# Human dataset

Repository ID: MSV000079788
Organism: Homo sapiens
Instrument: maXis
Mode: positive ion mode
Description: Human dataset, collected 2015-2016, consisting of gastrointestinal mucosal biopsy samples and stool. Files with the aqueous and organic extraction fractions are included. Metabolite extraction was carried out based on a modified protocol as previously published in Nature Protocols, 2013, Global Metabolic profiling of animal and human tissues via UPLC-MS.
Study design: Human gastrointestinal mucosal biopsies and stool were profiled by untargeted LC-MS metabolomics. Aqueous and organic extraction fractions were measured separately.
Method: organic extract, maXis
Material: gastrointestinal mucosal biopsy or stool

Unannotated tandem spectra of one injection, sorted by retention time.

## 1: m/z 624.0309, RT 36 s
(622.0282 100)
(540.0050 11)
(477.9874 5)
(558.0147 4)

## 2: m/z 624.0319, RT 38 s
(622.0286 100)
(540.0050 13)
(477.9878 5)
(558.0148 5)

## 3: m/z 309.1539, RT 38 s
(110.0701 100)
(181.1073 42)
(192.0751 40)
(209.1009 35)
(136.0811 32)
(166.0599 12)
(111.0724 12)
(210.1049 11)
(164.0806 10)
(244.1660 10)
(273.1369 10)
(146.0596 10)
(120.0778 10)
(301.1309 9)
(157.1381 9)
(193.0023 9)
(133.0591 9)
(130.0858 8)

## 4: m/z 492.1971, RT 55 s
(190.0538 100)
(172.0433 92)
(285.1274 70)
(303.1375 68)
(379.1127 67)
(283.1320 58)
(266.0288 50)
(208.0648 47)
(265.1194 46)
(284.0404 43)
(397.1237 36)
(301.1410 32)
(302.0516 31)
(152.0372 18)
(286.1273 14)
(266.1294 13)
(191.0575 12)
(188.0595 11)

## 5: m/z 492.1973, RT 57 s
(190.0543 100)
(172.0433 95)
(285.1291 76)
(303.1384 62)
(379.1160 61)
(208.0650 46)
(266.0290 44)
(284.0417 34)
(283.1324 33)
(265.1211 29)
(170.0473 26)
(301.1420 25)
(302.0515 24)
(397.1228 22)
(286.1325 22)
(380.1191 22)
(152.0378 13)
(191.0556 12)

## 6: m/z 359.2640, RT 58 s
(151.0737 100)
(129.1017 89)
(183.1493 43)
(199.1121 34)
(246.1501 25)
(138.1231 19)
(160.0814 19)
(159.0753 17)
(359.2664 17)
(198.0360 14)
(283.1363 14)
(342.2417 14)
(138.1468 13)
(199.1789 13)
(197.1614 12)
(228.1696 12)
(169.0936 11)
(246.1824 11)

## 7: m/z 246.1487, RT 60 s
(136.0728 100)
(151.0741 85)
(170.0479 79)
(152.0375 48)
(142.0688 32)
(160.0794 26)
(114.0908 24)
(133.0642 23)
(188.0581 18)
(206.0678 8)
(121.0222 8)
(139.0056 8)
(190.1001 8)
(221.9933 7)
(125.0971 7)
(172.0567 7)
(199.1078 7)
(186.0276 7)

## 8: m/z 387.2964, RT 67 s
(387.2943 100)
(183.1463 77)
(158.9615 51)
(274.2098 47)
(228.2082 40)
(136.0718 39)
(168.0073 34)
(211.1459 30)
(170.0244 29)
(130.0847 28)
(275.2112 27)
(256.2002 24)
(365.1891 24)
(167.0887 22)
(289.1187 21)
(213.1281 20)
(316.9527 20)
(173.1239 20)

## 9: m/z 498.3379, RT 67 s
(498.3372 100)
(255.1417 60)
(272.1710 38)
(199.1798 26)
(176.0349 22)
(387.0373 19)
(170.0462 18)
(172.0447 18)
(185.1096 18)
(194.0487 18)
(175.1225 16)
(190.0535 16)
(256.1442 16)
(289.1202 15)
(383.1284 15)
(386.0308 14)
(288.0314 14)
(159.0553 14)

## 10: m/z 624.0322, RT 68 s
(622.0287 100)
(540.0047 13)
(477.9877 5)
(558.0157 5)
(475.9905 4)

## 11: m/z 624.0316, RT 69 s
(622.0289 100)
(540.0052 16)
(477.9883 5)
(558.0157 5)

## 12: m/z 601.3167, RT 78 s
(302.1337 100)
(169.0968 33)
(185.0902 26)
(303.1370 23)
(371.1539 22)
(213.1594 18)
(157.0955 18)
(441.9514 16)
(523.5493 16)
(201.1193 16)
(257.1196 16)
(277.1120 15)
(282.1862 15)
(389.1616 15)
(115.0321 15)
(210.1230 15)
(266.0373 14)
(437.9988 14)

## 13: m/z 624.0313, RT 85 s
(622.0285 100)
(540.0048 10)
(477.9888 4)

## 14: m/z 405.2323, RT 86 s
(173.1277 100)
(152.0365 21)
(201.1241 19)
(155.1201 18)
(134.9829 15)
(144.0660 13)
(282.1143 13)
(175.1172 11)
(212.1506 11)
(174.1284 10)
(125.9701 10)
(225.1227 10)
(180.0334 10)
(226.1588 10)
(205.1125 10)
(201.9517 9)
(129.0609 9)
(339.1413 9)

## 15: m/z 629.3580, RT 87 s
(199.1412 100)
(228.1330 91)
(171.1485 52)
(327.2005 35)
(426.2729 35)
(299.1694 34)
(204.0989 32)
(629.3542 31)
(133.0614 29)
(353.2185 26)
(200.1416 26)
(136.0599 25)
(229.1330 24)
(303.1575 23)
(129.0993 22)
(171.1122 22)
(299.2068 22)
(300.2125 21)

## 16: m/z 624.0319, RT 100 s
(622.0286 100)
(540.0051 12)
(477.9879 5)
(558.0143 5)

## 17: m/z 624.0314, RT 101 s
(622.0288 100)
(540.0055 13)
(477.9880 5)
(558.0137 4)

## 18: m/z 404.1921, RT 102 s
(159.0916 100)
(245.0914 46)
(144.0797 30)
(173.1264 28)
(132.0782 25)
(262.1168 23)
(130.0627 23)
(171.0612 22)
(201.1255 20)
(170.0609 20)
(246.0967 19)
(187.0866 16)
(355.1284 15)
(145.0005 14)
(157.0137 13)
(251.0709 12)
(201.1560 12)
(347.6838 12)

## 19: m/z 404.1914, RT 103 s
(159.0910 100)
(245.0902 24)
(203.0784 16)
(132.0784 14)
(187.0791 13)
(173.1303 13)
(262.1192 11)
(120.0793 11)
(99.0563 11)
(247.9279 10)
(200.1001 8)
(170.0605 7)
(252.1397 7)
(244.1428 7)
(217.0865 6)
(141.8913 6)
(283.8364 6)
(158.0865 6)

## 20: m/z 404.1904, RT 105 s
(159.0914 100)
(245.0915 94)
(144.0795 43)
(203.0801 23)
(173.1250 21)
(262.1153 21)
(130.0657 18)
(187.0864 15)
(170.0893 14)
(131.8923 14)
(188.0937 14)
(171.0612 14)
(175.0699 14)
(165.1568 13)
(383.0079 13)
(204.1355 13)
(181.0671 12)
(145.0771 12)

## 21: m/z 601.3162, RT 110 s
(302.1335 100)
(389.1670 44)
(169.0990 31)
(300.1883 22)
(185.0896 21)
(185.1637 20)
(256.1288 18)
(282.1812 16)
(112.0141 12)
(139.0852 11)
(596.6339 11)
(342.9444 11)
(147.0735 11)
(204.9771 11)
(301.1382 11)
(315.0305 10)
(188.1401 10)
(210.1288 10)

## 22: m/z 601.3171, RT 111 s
(302.1313 100)
(389.1654 50)
(169.0964 44)
(141.0993 36)
(213.1601 30)
(284.1271 23)
(266.1509 18)
(205.0806 17)
(256.1244 15)
(136.0776 14)
(157.0947 14)
(139.0852 13)
(514.6006 12)
(195.0764 12)
(304.1813 12)
(293.1308 12)
(240.1466 11)
(304.1370 11)

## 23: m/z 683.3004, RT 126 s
(622.0276 100)
(216.0969 35)
(374.1665 34)
(259.1416 28)
(328.1640 26)
(198.0875 22)
(500.2025 21)
(518.2245 21)
(258.0992 20)
(292.1267 20)
(273.1130 20)
(301.1453 19)
(486.7735 19)
(342.1393 17)
(232.0932 17)
(356.1536 17)
(397.1713 16)
(540.0051 16)

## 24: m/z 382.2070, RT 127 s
(136.0738 100)
(303.1432 98)
(172.1043 41)
(261.1191 41)
(295.1944 41)
(228.1369 32)
(155.0794 32)
(244.0996 32)
(367.2070 27)
(147.0405 27)
(313.2021 24)
(320.1701 24)
(119.0477 24)
(211.1040 24)
(359.1757 23)
(173.1239 23)
(185.1019 22)
(328.2215 22)

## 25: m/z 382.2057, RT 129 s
(303.1422 100)
(136.0755 43)
(320.1711 42)
(228.1325 36)
(261.1224 26)
(155.0802 23)
(237.1335 22)
(172.1069 21)
(112.0855 20)
(256.1259 17)
(262.1250 17)
(313.2070 16)
(233.1289 16)
(157.1092 15)
(238.1183 15)
(150.0536 13)
(143.0783 12)
(110.0690 12)

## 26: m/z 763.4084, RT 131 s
(763.4055 100)
(303.1438 21)
(320.1705 19)
(444.2399 18)
(695.9724 14)
(721.9620 14)
(152.0558 12)
(373.2020 10)
(677.9572 10)
(256.1335 10)
(622.0203 8)
(331.9720 7)
(692.3703 7)
(212.1030 7)
(445.2441 7)
(518.0198 7)
(302.2845 7)
(739.9568 7)

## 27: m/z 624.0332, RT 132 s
(622.0289 100)
(540.0045 13)
(477.9879 6)
(558.0155 4)

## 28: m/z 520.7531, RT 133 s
(193.0810 100)
(110.0701 92)
(365.1913 82)
(347.1800 48)
(348.1669 31)
(175.0707 27)
(213.0859 27)
(185.0900 25)
(106.0491 24)
(157.0592 21)
(235.1184 20)
(265.1281 20)
(183.1106 19)
(182.1263 19)
(200.1390 18)
(490.2007 17)
(320.1700 17)
(210.1212 16)

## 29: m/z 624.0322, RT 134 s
(622.0288 100)
(540.0051 11)
(477.9880 5)

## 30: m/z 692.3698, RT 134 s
(692.3698 100)
(303.1410 35)
(320.1716 26)
(373.2085 22)
(593.2985 17)
(155.0814 13)
(256.1242 13)
(219.1313 12)
(512.2798 10)
(231.1080 8)
(304.1417 8)
(329.1824 8)
(192.1116 7)
(541.0171 7)
(110.0682 7)
(338.0296 7)
(601.6895 7)
(519.9882 7)

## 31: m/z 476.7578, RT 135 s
(110.0701 100)
(237.1333 94)
(166.0605 70)
(220.1071 58)
(258.1441 54)
(251.1498 43)
(227.1024 38)
(209.1382 35)
(223.1545 34)
(199.1069 32)
(164.1168 31)
(147.1118 29)
(130.0853 28)
(129.1007 28)
(356.1442 28)
(276.1549 26)
(427.2216 24)
(352.1968 23)

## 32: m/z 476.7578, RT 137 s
(110.0702 100)
(237.1334 83)
(166.0597 60)
(258.1436 53)
(220.1071 51)
(199.1069 47)
(251.1502 37)
(427.2232 36)
(223.1550 36)
(129.1009 34)
(276.1539 33)
(147.1111 33)
(130.0861 30)
(352.1958 29)
(164.1165 26)
(350.2174 24)
(227.1024 23)
(356.1459 20)

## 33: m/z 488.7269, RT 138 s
(120.0798 100)
(255.1445 27)
(343.2076 26)
(177.1005 21)
(175.1181 14)
(288.0794 11)
(272.1698 11)
(458.2312 11)
(121.0830 10)
(129.0657 8)
(276.1319 8)
(129.1006 8)
(205.0966 7)
(244.0899 6)
(158.0917 6)
(215.1358 6)
(326.1816 5)
(140.0798 5)

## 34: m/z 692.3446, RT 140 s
(342.1137 100)
(169.0883 91)
(240.1237 73)
(213.0772 57)
(141.0945 43)
(241.0700 39)
(413.1448 38)
(129.0943 32)
(360.1235 32)
(479.2393 30)
(195.0659 27)
(102.0486 26)
(311.1521 25)
(259.0800 24)
(147.1067 23)
(408.2027 23)
(316.0969 23)
(380.2147 20)

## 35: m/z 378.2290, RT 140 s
(243.0766 100)
(129.0949 61)
(136.0682 47)
(120.0746 46)
(110.0657 44)
(241.1173 44)
(244.0788 39)
(225.1601 38)
(371.2252 36)
(158.0838 34)
(272.1572 33)
(198.0576 32)
(175.1088 31)
(113.0671 31)
(169.0886 30)
(115.0796 30)
(115.9580 29)
(196.1089 27)

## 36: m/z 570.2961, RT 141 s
(243.1216 100)
(215.1285 86)
(129.0954 48)
(157.0871 42)
(328.1814 29)
(475.2050 28)
(110.0653 27)
(546.2365 27)
(240.1201 26)
(214.1115 25)
(157.1282 25)
(183.1030 22)
(216.1307 22)
(298.1497 21)
(172.0626 18)
(244.1192 18)
(186.0757 18)
(356.1800 17)

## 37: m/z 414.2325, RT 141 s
(129.0945 100)
(215.1276 36)
(130.0403 34)
(239.1374 32)
(187.0973 31)
(131.1136 27)
(143.1124 26)
(299.1527 24)
(126.0849 23)
(101.0640 21)
(147.1072 21)
(212.1322 20)
(183.1081 20)
(157.1234 20)
(115.0792 19)
(242.1842 18)
(110.0654 18)
(369.2392 18)

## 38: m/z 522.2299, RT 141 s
(185.1428 100)
(213.1341 47)
(129.0863 37)
(284.0911 27)
(372.6557 24)
(157.0780 23)
(226.0911 19)
(141.0844 19)
(244.1009 18)
(185.0705 18)
(412.1707 18)
(371.1117 12)
(169.0770 11)
(416.1631 11)
(238.0906 9)
(201.1005 9)
(212.1168 9)
(216.0727 8)

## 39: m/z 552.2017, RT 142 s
(318.1281 100)
(171.0923 58)
(199.0841 54)
(207.0885 53)
(221.0865 29)
(282.1104 23)
(300.1197 17)
(319.1317 16)
(120.0662 13)
(203.0782 13)
(162.0701 9)
(185.0695 8)
(200.0863 8)
(235.0798 8)
(208.0913 7)
(110.0565 7)
(153.0848 6)
(274.1059 6)

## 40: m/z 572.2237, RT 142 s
(215.1135 100)
(243.1046 98)
(244.1067 21)
(356.1746 20)
(185.1060 18)
(216.1155 16)
(475.1675 16)
(157.1161 15)
(546.1978 15)
(314.1365 13)
(197.1040 12)
(387.1153 12)
(129.0881 12)
(102.0418 12)
(169.0744 10)
(170.0972 10)
(314.1093 10)
(172.0509 10)

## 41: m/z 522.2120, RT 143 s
(185.1361 100)
(213.1272 43)
(129.0823 34)
(157.0730 31)
(284.0803 30)
(185.0636 17)
(141.0802 17)
(226.0832 16)
(412.1571 16)
(244.0917 16)
(371.0980 15)
(169.0714 12)
(256.0890 11)
(416.1507 10)
(373.1410 8)
(186.1394 8)
(513.1864 8)
(350.1325 8)

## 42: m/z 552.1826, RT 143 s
(318.1170 100)
(199.0765 85)
(207.0806 61)
(171.0862 60)
(221.0788 49)
(282.1015 29)
(203.0710 25)
(319.1200 23)
(300.1104 20)
(274.0961 15)
(185.0638 13)
(208.0839 11)
(200.0814 10)
(231.0608 10)
(120.0633 9)
(172.0871 9)
(120.0495 9)
(181.0711 9)

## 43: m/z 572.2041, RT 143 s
(243.0957 100)
(215.1054 79)
(172.0450 18)
(244.0959 16)
(129.0815 15)
(211.0877 14)
(286.1058 12)
(559.2010 11)
(143.0574 11)
(475.1557 11)
(546.1823 11)
(155.0582 10)
(197.0992 10)
(216.1074 10)
(198.0554 9)
(102.0382 9)
(343.1203 9)
(213.0581 9)

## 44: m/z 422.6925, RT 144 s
(129.0811 100)
(136.0545 82)
(244.1284 78)
(147.0899 69)
(338.1299 66)
(211.1228 66)
(175.0920 66)
(357.1695 62)
(120.0617 60)
(255.1064 57)
(110.0530 52)
(215.1056 45)
(112.0701 40)
(212.1110 37)
(130.0653 36)
(247.0696 36)
(329.1804 35)
(228.1431 35)

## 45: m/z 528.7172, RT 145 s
(230.0453 100)
(129.0838 92)
(187.0815 69)
(230.1185 44)
(202.0545 32)
(185.0308 31)
(298.0981 27)
(299.1291 21)
(213.0218 20)
(195.0140 17)
(186.0621 16)
(212.0371 16)
(143.0261 16)
(168.0536 15)
(343.1146 14)
(351.1267 13)
(315.1602 12)
(145.0400 12)

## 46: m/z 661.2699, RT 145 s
(215.1095 100)
(353.1340 48)
(212.0736 47)
(101.0566 43)
(225.0923 41)
(454.1648 38)
(197.1007 38)
(371.1416 36)
(230.0830 34)
(472.1720 30)
(400.1646 30)
(525.1954 29)
(436.1605 27)
(213.0573 22)
(283.1015 22)
(242.1171 20)
(243.0997 20)
(253.0946 20)

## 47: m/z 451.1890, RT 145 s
(120.0642 100)
(129.0833 79)
(233.1327 61)
(217.0893 55)
(255.1117 46)
(272.1336 40)
(201.0984 35)
(115.0706 33)
(207.0828 32)
(136.0546 32)
(312.1228 30)
(261.1227 29)
(110.0553 29)
(147.0921 29)
(209.0618 28)
(112.0706 27)
(127.0699 26)
(227.0727 25)

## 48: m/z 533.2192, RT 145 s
(173.1050 100)
(201.0962 65)
(244.0952 57)
(331.1156 47)
(313.1076 46)
(226.0869 22)
(136.0569 20)
(129.0831 18)
(216.1045 18)
(187.0814 17)
(426.1735 16)
(327.1183 15)
(169.0735 14)
(268.0991 14)
(145.0416 14)
(444.1845 14)
(213.0944 13)
(174.1070 12)

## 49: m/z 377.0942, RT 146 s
(243.0549 100)
(110.0556 57)
(129.0841 39)
(201.0982 23)
(120.0640 21)
(377.0925 20)
(244.0577 18)
(115.0682 17)
(183.0861 17)
(314.1476 15)
(226.0894 15)
(136.0564 14)
(244.1335 14)
(185.0708 14)
(172.0882 13)
(195.0903 13)
(210.0435 13)
(172.0633 13)

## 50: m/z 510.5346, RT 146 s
(110.0598 100)
(136.0623 99)
(175.1021 53)
(488.2345 49)
(304.1312 35)
(266.0995 33)
(209.0820 33)
(337.1653 31)
(417.2041 27)
(248.0905 26)
(201.0667 26)
(157.1160 24)
(269.0990 21)
(365.1571 21)
(102.0443 20)
(221.0720 19)
(181.0895 18)
(337.1302 18)

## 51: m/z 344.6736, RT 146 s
(187.1250 100)
(244.1412 89)
(147.0969 33)
(130.0735 30)
(129.0888 25)
(169.1163 24)
(173.1107 19)
(226.1333 16)
(128.0926 16)
(215.1178 13)
(142.1078 11)
(188.1270 10)
(143.1045 10)
(101.0602 9)
(217.1146 8)
(181.0809 7)
(245.1440 6)
(183.0945 5)

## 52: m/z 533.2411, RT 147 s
(173.1108 100)
(201.1030 83)
(244.1042 59)
(313.1209 37)
(331.1264 33)
(226.0949 33)
(145.0452 30)
(213.1014 28)
(174.1148 26)
(110.0592 25)
(426.1923 24)
(314.1185 23)
(159.0755 22)
(187.0891 22)
(183.0953 21)
(197.1075 19)
(203.1188 18)
(169.0821 18)

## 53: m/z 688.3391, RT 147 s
(244.1413 100)
(296.1692 65)
(688.3401 48)
(201.1028 26)
(245.1416 23)
(375.1685 20)
(129.0876 17)
(147.0975 15)
(297.1691 15)
(183.0929 14)
(314.1797 14)
(279.1056 13)
(226.1309 11)
(357.1369 10)
(215.1162 9)
(231.0769 8)
(213.1408 7)
(217.1179 7)

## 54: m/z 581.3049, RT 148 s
(251.1346 100)
(223.1412 99)
(361.1757 67)
(110.0642 59)
(581.3060 39)
(178.1225 36)
(242.1337 26)
(379.1885 26)
(136.0685 23)
(129.0927 23)
(362.1765 21)
(313.1661 20)
(214.1404 17)
(224.1410 17)
(186.1092 16)
(252.1377 16)
(131.1098 14)
(355.2075 12)

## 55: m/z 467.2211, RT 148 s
(136.0664 100)
(159.1024 36)
(281.1323 14)
(129.0943 13)
(187.0956 12)
(137.0698 10)
(187.1317 9)
(120.0726 7)
(215.1260 7)
(183.1382 7)
(244.1482 6)
(160.1059 6)
(199.0921 4)
(143.1107 4)
(119.0419 4)
(130.0451 4)
(223.1398 4)
(219.1344 4)

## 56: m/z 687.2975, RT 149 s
(261.1347 100)
(148.0547 82)
(110.0666 56)
(622.2710 51)
(337.1865 50)
(521.7146 48)
(436.2150 45)
(365.1801 45)
(136.0696 43)
(201.0791 43)
(102.0501 41)
(157.1267 39)
(185.1216 32)
(522.2167 32)
(557.2302 28)
(408.2191 27)
(493.2336 22)
(130.0443 21)

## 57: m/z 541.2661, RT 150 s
(156.0703 100)
(227.1048 73)
(143.1115 61)
(286.1284 57)
(110.0657 51)
(287.1238 48)
(187.0641 48)
(171.1061 42)
(216.0901 40)
(159.0695 26)
(329.1704 25)
(258.0970 19)
(400.2056 18)
(186.0797 17)
(326.1705 16)
(198.0780 15)
(209.0951 14)
(383.1764 14)

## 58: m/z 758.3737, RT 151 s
(243.1239 100)
(356.2028 52)
(758.3727 36)
(314.1341 32)
(215.1302 29)
(669.3284 21)
(581.2671 20)
(186.0793 19)
(403.1755 18)
(427.2322 17)
(386.1483 17)
(185.1205 17)
(516.2531 15)
(244.1257 15)
(499.2338 15)
(652.3029 15)
(598.2962 13)
(371.1790 13)

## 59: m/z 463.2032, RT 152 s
(247.0655 100)
(129.0962 64)
(187.0988 56)
(201.0590 55)
(219.0722 54)
(141.0594 52)
(120.0756 51)
(173.1209 48)
(110.0652 46)
(104.0477 43)
(136.0691 37)
(187.1377 30)
(132.0947 29)
(131.0760 27)
(226.1103 27)
(159.0674 24)
(174.0483 23)
(244.1536 23)

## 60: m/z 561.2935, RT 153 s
(159.0674 100)
(173.0822 99)
(145.0885 80)
(258.1303 62)
(201.1124 50)
(131.0733 47)
(341.1630 46)
(203.1272 40)
(359.1736 39)
(304.1687 31)
(183.1018 30)
(254.1348 28)
(313.1346 24)
(412.1958 22)
(272.1451 22)
(173.1185 19)
(213.1116 18)
(129.0935 17)
